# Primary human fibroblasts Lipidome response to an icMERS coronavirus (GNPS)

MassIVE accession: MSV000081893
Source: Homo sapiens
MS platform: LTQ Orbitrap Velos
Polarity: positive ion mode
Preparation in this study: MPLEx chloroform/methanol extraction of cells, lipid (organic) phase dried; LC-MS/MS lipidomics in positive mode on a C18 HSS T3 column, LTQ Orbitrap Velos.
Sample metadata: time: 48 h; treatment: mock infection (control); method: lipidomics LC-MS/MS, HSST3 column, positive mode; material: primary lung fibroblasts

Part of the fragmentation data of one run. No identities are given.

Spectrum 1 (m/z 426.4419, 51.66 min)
	366.358(3)
	396.436(5)
	408.449(100)
	409.399(11)

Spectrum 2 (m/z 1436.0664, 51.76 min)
	703.772(3)
	704.729(2)
	706.646(100)
	707.630(8)
	720.660(11)
	729.770(14)
	730.686(88)
	731.677(2)
	732.683(7)
	733.694(2)
	744.702(12)
	889.731(21)
	890.778(9)
	913.706(7)
	915.798(5)
	916.789(3)
	1377.183(6)

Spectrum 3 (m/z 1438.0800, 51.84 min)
	706.658(95)
	707.653(10)
	708.630(3)
	720.656(14)
	730.671(7)
	731.698(11)
	732.660(100)
	733.599(4)
	746.681(14)
	889.713(6)
	915.771(6)
	1379.115(6)

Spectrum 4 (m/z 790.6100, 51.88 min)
	95.086(2)
	125.000(3)
	184.073(100)
	185.077(2)
	605.542(10)
	649.518(10)

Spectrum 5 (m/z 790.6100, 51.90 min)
	184.047(10)
	603.663(10)
	604.690(14)
	605.666(100)
	649.621(65)
	731.747(2)
	732.632(7)
	772.766(2)

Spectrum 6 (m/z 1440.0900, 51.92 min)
	706.699(79)
	707.682(89)
	708.660(26)
	720.707(10)
	721.687(12)
	722.698(4)
	732.698(82)
	733.709(100)
	734.695(30)
	746.708(12)
	747.719(16)
	748.784(4)
	889.764(4)
	890.800(7)
	915.742(4)
	916.751(7)
	1380.230(6)
	1381.249(6)

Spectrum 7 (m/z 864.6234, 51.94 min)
	540.580(14)
	609.608(4)
	679.667(24)
	732.725(20)
	733.695(100)
	734.328(4)
	806.811(2)
	832.825(2)
	846.690(5)

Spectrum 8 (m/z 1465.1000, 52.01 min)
	732.710(100)
	733.676(46)
	746.676(15)
	747.720(7)
	915.812(6)
	916.787(3)
	1405.266(2)
	1406.245(2)

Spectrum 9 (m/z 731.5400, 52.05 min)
	184.083(100)
	185.053(12)
	309.347(2)
	670.399(3)
	671.593(18)
	672.637(4)
	712.741(5)

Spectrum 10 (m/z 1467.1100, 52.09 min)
	732.698(56)
	733.718(100)
	734.689(67)
	735.676(13)
	746.750(8)
	747.717(14)
	748.689(11)
	915.771(2)
	916.776(6)
	917.762(6)
	1407.271(5)
	1408.297(3)

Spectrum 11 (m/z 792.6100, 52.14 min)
	184.093(12)
	606.656(2)
	607.717(8)
	609.600(17)
	623.660(3)
	649.651(2)
	650.679(3)
	651.617(28)
	694.650(2)
	733.607(100)
	734.751(5)
	774.765(7)
	775.690(2)

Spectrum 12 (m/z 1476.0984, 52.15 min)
	706.749(12)
	720.793(2)
	732.652(96)
	744.668(100)
	746.659(15)
	758.691(15)
	770.675(17)
	784.813(2)
	915.755(5)
	927.801(5)
	953.906(2)
	1417.246(7)
